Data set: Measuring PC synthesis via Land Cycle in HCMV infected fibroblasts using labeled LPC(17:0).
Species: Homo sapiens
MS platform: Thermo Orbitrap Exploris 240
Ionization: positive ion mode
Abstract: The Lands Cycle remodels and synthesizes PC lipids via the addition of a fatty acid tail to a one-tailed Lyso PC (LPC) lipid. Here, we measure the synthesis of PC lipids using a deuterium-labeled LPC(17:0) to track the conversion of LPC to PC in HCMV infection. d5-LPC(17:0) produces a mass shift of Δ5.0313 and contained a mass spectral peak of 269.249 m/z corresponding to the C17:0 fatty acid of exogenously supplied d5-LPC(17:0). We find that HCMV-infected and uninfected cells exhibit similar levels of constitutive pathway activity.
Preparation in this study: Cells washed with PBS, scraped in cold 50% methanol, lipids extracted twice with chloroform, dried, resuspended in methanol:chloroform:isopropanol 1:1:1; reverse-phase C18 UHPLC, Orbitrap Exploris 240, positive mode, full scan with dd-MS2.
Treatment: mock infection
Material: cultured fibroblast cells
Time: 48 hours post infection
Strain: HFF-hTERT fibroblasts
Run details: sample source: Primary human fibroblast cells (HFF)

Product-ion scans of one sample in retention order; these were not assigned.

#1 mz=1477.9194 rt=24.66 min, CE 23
# mz	Relative
160.0985	79
175.8034	78
296.1655	87
333.2123	88
444.2025	94
703.3306	93
976.0386	99
1048.2061	100

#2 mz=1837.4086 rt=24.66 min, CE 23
# mz	Relative
353.8866	89
559.2332	86
575.8375	96
721.5844	89
1031.0333	100
1107.0703	94

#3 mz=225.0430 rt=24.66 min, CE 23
# mz	Relative
59.9382	23
153.8597	21
176.7900	20
225.0428	100

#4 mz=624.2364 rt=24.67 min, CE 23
# mz	Relative
74.9939	67
108.9504	61
143.1593	100
234.1241	68
369.1206	95
492.0864	69

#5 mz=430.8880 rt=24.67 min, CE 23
# mz	Relative
50.3657	31
57.4339	30
63.5011	29
346.8670	35
361.0259	100

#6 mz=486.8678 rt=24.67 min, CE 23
# mz	Relative
65.0113	100
116.8620	79
201.0699	85
329.0839	93
402.4242	89

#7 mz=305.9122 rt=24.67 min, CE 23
# mz	Relative
83.4181	88
97.3164	88
107.2020	92
114.4556	86
159.2133	85
172.5805	91
189.1556	100
189.4272	93
217.6004	99
249.8195	98
286.9438	89

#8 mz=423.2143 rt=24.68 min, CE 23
# mz	Relative
82.0429	8
88.0770	8
275.0665	9
310.0144	8
423.2141	100

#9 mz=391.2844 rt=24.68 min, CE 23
# mz	Relative
58.2746	100
60.8420	84
79.8682	86
86.6095	85
116.2330	86
230.5071	90

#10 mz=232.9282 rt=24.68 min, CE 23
# mz	Relative
149.8266	100

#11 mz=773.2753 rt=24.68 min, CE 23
# mz	Relative
87.2447	100
95.1511	74
153.4984	96
165.7896	90
188.4203	88
203.0068	92
240.1299	74
346.5749	88

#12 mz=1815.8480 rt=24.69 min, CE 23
# mz	Relative
177.3943	80
185.6157	86
220.8982	83
235.9892	84
368.1160	86
565.2126	80
608.0089	91
942.7343	100

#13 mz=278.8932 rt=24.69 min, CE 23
# mz	Relative
75.9058	100
113.9164	91

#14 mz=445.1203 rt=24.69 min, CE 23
# mz	Relative
75.0695	44
96.9865	36
212.0126	39
270.9557	40
312.7686	41
341.0198	47
359.0291	100
389.3343	39

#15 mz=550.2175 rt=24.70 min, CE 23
# mz	Relative
74.9121	92
182.8669	100
423.7845	85
517.8750	88

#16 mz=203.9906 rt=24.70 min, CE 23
# mz	Relative
62.0542	20
80.1056	14
88.9782	20
203.9906	100

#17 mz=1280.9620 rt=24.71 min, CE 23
# mz	Relative
217.1119	92
358.7445	96
390.7504	90
438.4051	85
504.3408	100
613.0267	84
1174.3081	100

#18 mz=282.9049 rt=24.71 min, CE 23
# mz	Relative
76.0929	77
213.0492	100
214.9177	86
238.0574	85
240.0838	79
251.9176	82
256.8874	76

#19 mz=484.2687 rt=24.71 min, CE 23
# mz	Relative
117.9511	82
150.9454	83
346.9276	100

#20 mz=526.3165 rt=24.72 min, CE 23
# mz	Relative
75.3203	97
96.9441	86
98.7106	97
262.7426	100
365.0589	90

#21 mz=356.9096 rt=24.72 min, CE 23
# mz	Relative
56.9300	65
70.9547	76
132.1272	77
218.9112	73
258.1242	90
287.0056	100
330.0079	79

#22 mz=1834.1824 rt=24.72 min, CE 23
# mz	Relative
293.8778	80
370.8212	100
445.0233	94
495.3739	93
831.0641	90
934.7241	95
1482.7114	98

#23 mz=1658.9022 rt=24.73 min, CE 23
# mz	Relative
185.8098	94
267.2924	93
390.0269	89
428.5958	98
607.2742	100
1048.2028	85
1140.8621	92
1592.8352	100
1637.9163	94

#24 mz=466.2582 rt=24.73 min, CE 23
# mz	Relative
50.9365	78
99.9203	97
329.1849	89
355.3014	100

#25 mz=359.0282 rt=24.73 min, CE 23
# mz	Relative
57.4584	95
64.8102	81
85.0447	97
87.0372	100
96.1389	90
175.2132	92
184.6375	88
327.4391	96

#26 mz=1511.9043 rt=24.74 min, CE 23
# mz	Relative
225.7546	81
235.5912	74
236.2726	75
243.1509	97
291.2499	80
318.3540	85
332.8947	90
354.6729	86
628.2421	100
1238.7980	88

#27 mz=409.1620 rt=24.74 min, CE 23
# mz	Relative
87.9506	26
108.9919	22
139.0449	24
139.9125	21
241.9634	22
409.1626	100

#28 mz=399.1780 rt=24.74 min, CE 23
# mz	Relative
51.9739	3
55.9006	3
59.0008	3
68.9361	3
76.0954	3
150.0269	3
180.1028	3
266.1322	3
307.7730	3
340.7259	3
352.9301	3
399.1776	100

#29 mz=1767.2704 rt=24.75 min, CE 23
# mz	Relative
327.2216	90
441.2233	94
1164.9005	100

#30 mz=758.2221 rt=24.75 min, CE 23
# mz	Relative
149.0454	10
167.0558	9
221.0849	18
239.0955	19
267.1970	5
281.0512	42
295.1037	11
299.0618	100
341.0185	13
355.0697	39
359.0289	45
415.0363	32
429.0892	58
448.9745	4
499.4158	5
503.1074	59
608.6354	5
663.7812	5
758.2231	7

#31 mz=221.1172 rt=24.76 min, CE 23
# mz	Relative
82.1089	5
88.9781	6
90.9765	29
103.8505	5
162.2028	6
221.1171	100

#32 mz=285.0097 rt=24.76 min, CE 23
# mz	Relative
58.0144	92
93.1131	91
165.0901	100

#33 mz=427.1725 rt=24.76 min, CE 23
# mz	Relative
50.1939	19
54.2607	17
102.5103	19
111.5327	19
143.7106	21
248.7158	19
355.4380	20
427.1735	100

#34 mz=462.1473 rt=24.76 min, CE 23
# mz	Relative
129.9295	95
270.0153	94
281.8786	100
384.7270	92

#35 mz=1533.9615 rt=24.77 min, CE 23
# mz	Relative
150.7197	89
153.7280	75
173.4509	81
193.0470	89
513.7375	100
539.7028	81
1210.0654	83

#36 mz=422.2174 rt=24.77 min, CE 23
# mz	Relative
52.3660	95
71.2347	84
96.5442	83
109.6399	88
111.8975	84
123.5518	82
151.6278	98
156.4282	87
297.2032	87
397.2327	100

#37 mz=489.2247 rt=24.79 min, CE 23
# mz	Relative
55.9259	8
69.9509	8
202.0887	14
341.7510	7
489.2254	100

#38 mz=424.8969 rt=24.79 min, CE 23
# mz	Relative
191.2148	100
301.7929	98

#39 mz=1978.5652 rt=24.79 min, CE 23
# mz	Relative
157.8865	69
161.9866	66
166.1256	68
270.7664	67
277.5257	75
278.4479	68
294.9065	68
312.4038	66
331.5507	71
1074.5236	83
1074.8947	94
1487.5905	79
1606.5516	100
1945.1002	99

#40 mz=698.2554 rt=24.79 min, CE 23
# mz	Relative
221.0835	73
239.0939	80
249.7435	55
276.9648	63
284.8171	48
295.1021	100
339.3998	50
369.1209	82
675.3755	54
